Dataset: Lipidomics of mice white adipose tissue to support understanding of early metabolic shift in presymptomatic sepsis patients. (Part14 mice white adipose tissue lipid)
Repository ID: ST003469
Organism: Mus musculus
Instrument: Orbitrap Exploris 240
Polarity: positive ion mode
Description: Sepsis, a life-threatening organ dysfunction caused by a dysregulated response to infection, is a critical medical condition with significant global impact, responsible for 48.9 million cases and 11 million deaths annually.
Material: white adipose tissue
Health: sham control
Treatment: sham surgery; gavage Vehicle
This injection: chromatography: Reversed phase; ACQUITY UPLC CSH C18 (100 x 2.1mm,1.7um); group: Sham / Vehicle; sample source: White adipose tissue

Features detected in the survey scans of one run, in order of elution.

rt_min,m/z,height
14.37,981.334,4.1e5
14.38,1374.363,7.4e5
14.38,750.660,5.0e5
14.38,1076.305,5.0e5
14.38,1427.425,4.5e5
14.39,772.274,2.9e6
14.39,694.598,2.1e6
14.39,1101.306,1.0e6
14.39,699.554,8.4e5
14.39,1444.380,6.2e5
14.39,715.527,4.7e5
14.39,736.644,3.8e5
14.40,648.629,4.0e6
14.40,670.611,2.7e6
14.40,630.618,1.1e6
14.40,721.719,9.4e5
14.41,892.244,5.8e6
14.41,1176.212,1.5e6
14.41,1224.340,9.4e5
14.41,1356.248,7.4e5
14.42,1476.242,2.4e6
14.42,1233.273,1.8e6
14.42,720.614,1.6e6
14.42,1232.273,1.5e6
14.42,1179.209,1.3e6
14.42,622.614,1.2e6
14.42,1306.400,1.2e6
14.42,1282.372,9.2e5
14.42,968.316,9.0e5
14.42,990.409,8.9e5
14.42,967.317,8.5e5
14.42,1280.374,7.4e5
14.42,1285.276,6.5e5
14.42,725.570,6.0e5
14.42,1483.235,3.8e5
14.44,1273.259,1.8e6
14.44,1354.253,1.1e6
14.44,1257.437,1.0e6
14.44,644.595,7.9e5
14.44,692.620,5.9e5
14.44,926.270,5.7e5
14.44,1269.335,5.5e5
14.44,656.583,5.2e5
14.44,604.603,4.5e5
14.44,1194.370,4.4e5
14.44,555.177,3.8e5
14.45,906.260,6.4e6
14.45,1262.355,4.6e6
14.45,777.233,7.4e5
14.45,1251.329,6.1e5
14.45,1112.341,5.8e5
14.46,1369.559,4.9e6
14.46,1368.605,4.3e6
14.46,355.070,2.8e6
14.46,1409.410,2.8e6
14.46,268.978,2.2e6
14.46,285.010,1.5e6
14.46,342.720,1.0e6
14.46,429.089,1.0e6
14.46,1419.384,9.2e5
14.46,308.026,6.5e5
14.46,1334.216,6.3e5
14.46,1385.391,5.9e5
14.46,1252.229,5.7e5
14.47,1389.309,6.4e6
14.47,1369.603,6.3e6
14.47,1369.211,5.4e6
14.47,1368.164,5.2e6
14.47,1334.347,3.0e6
14.47,359.029,2.8e6
14.47,1369.667,2.7e6
14.47,1370.100,2.6e6
14.47,1395.399,2.4e6
14.47,1354.358,2.4e6
14.47,299.062,2.1e6
14.47,1353.357,1.6e6
14.47,1372.099,1.4e6
14.47,342.103,1.1e6
14.47,342.353,1.1e6
14.47,1394.401,1.0e6
14.47,342.603,9.6e5
14.47,342.470,8.7e5
14.47,342.339,8.3e5
14.47,704.212,8.3e5
14.47,343.101,7.3e5
14.47,288.922,7.0e5
14.47,227.449,6.0e5
14.47,342.589,6.0e5
14.47,792.605,4.9e5
14.47,368.425,4.8e5
14.47,750.556,4.8e5
14.47,1382.387,4.6e5
14.47,512.416,4.1e5
14.48,203.086,2.5e6
14.48,1126.391,1.8e6
14.48,445.120,1.2e6
14.48,1113.344,1.1e6
14.48,342.852,8.0e5
14.48,225.043,7.6e5
14.48,281.051,7.0e5
